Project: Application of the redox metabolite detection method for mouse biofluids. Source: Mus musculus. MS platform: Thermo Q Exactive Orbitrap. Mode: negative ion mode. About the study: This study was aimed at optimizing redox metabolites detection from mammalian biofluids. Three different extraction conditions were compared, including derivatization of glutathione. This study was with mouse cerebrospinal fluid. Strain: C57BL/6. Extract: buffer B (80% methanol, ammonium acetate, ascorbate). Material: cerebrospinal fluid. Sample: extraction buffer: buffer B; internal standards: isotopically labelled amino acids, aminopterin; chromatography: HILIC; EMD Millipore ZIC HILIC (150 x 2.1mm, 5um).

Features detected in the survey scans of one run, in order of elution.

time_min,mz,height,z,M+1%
5.33,194.940,3.2e4,-,-
5.33,269.212,2.4e4,-,-
5.33,133.032,2.4e4,-,-
5.33,166.023,1.9e4,-,-
5.33,181.015,1.9e4,-,-
5.36,89.047,6.2e4,-,-
5.36,113.036,2.8e4,-,-
5.36,94.993,2.2e4,-,-
5.36,231.015,1.9e4,-,-
5.38,246.062,4.4e4,-,-
5.38,89.016,6.8e4,-,-
5.38,146.046,3.4e4,-,-
5.38,137.941,3.1e4,-,-
5.38,93.019,2.8e4,-,-
5.38,138.056,2.3e4,-,-
5.38,274.057,2.0e4,-,-
5.38,125.097,2.0e4,-,-
5.41,258.921,5.7e4,-,-
5.41,224.083,2.8e4,-,-
5.41,212.076,2.8e4,-,-
5.41,72.993,2.5e4,-,-
5.41,144.976,2.5e4,-,-
5.41,242.177,2.1e4,-,-
5.41,123.020,2.1e4,-,-
5.43,327.037,5.0e4,-,-
5.43,294.180,4.3e4,-,-
5.43,124.041,2.8e4,-,-
5.43,173.046,1.9e4,-,-
5.46,171.078,8.2e4,-,-
5.46,109.041,6.2e4,-,-
5.46,201.114,2.8e4,-,-
5.46,297.918,2.0e4,-,-
5.48,280.903,2.9e4,-,-
5.48,125.900,2.7e4,-,-
5.48,125.061,2.5e4,-,-
5.48,161.046,2.5e4,-,-
5.48,112.041,2.1e4,-,-
5.48,192.103,1.9e4,-,-
5.48,221.119,1.9e4,-,-
5.51,127.051,5.7e4,-,-
5.51,142.015,2.4e4,-,-
5.51,125.036,2.3e4,-,-
5.51,223.036,2.2e4,-,-
5.51,173.118,2.2e4,-,-
5.51,101.981,2.1e4,-,-
5.51,257.925,2.0e4,-,-
5.51,236.005,2.0e4,-,-
5.53,89.027,1.4e5,-,-
5.53,103.015,5.0e4,-,-
5.53,93.019,3.0e4,-,-
5.53,199.134,2.7e4,-,-
5.53,172.025,2.4e4,-,-
5.53,312.915,2.3e4,-,-
5.53,260.929,2.3e4,-,-
5.53,265.164,2.2e4,-,-
5.53,173.958,2.2e4,-,-
5.53,198.041,2.0e4,-,-
5.53,170.082,1.9e4,-,-
5.53,465.305,1.9e4,-,-
5.53,86.025,1.9e4,-,-
5.56,196.011,4.6e4,-,-
5.56,355.031,4.1e4,-,-
5.56,236.979,2.1e4,-,-
5.56,245.030,1.9e4,-,-
5.56,253.144,1.9e4,-,-
5.58,193.072,7.1e4,-,-
5.58,232.046,2.4e4,-,-
5.58,140.035,2.1e4,-,-
5.61,136.101,4.2e4,-,-
5.61,127.040,2.7e4,-,-
5.61,153.092,2.0e4,-,-
5.61,261.025,2.0e4,-,-
5.63,130.087,1.8e5,-,-
5.63,204.971,4.3e4,-,-
5.63,125.097,2.2e4,-,-
5.66,86.000,1.9e5,-,-
5.66,177.041,1.1e5,-,-
5.66,140.978,1.0e5,-,-
5.66,261.042,9.9e4,-,-
5.66,385.042,9.0e4,-,-
5.66,233.030,7.6e4,-,-
5.66,394.965,7.3e4,-,-
5.66,232.925,7.1e4,-,-
5.66,215.020,7.0e4,-,-
5.66,328.039,6.7e4,-,-
5.66,152.983,6.2e4,-,-
5.66,149.995,6.1e4,-,-
5.66,355.031,6.0e4,-,-
5.66,155.002,4.9e4,-,-
5.66,300.036,4.2e4,-,-
5.66,182.989,3.9e4,-,-
5.66,238.128,3.7e4,-,-
5.66,331.031,3.2e4,-,-
5.66,207.012,3.0e4,-,-
5.66,174.041,3.0e4,-,-
5.66,273.025,2.9e4,-,-
5.66,180.034,2.8e4,-,-
5.66,240.051,2.8e4,-,-
5.66,105.960,2.2e4,-,-
5.66,341.196,2.2e4,-,-
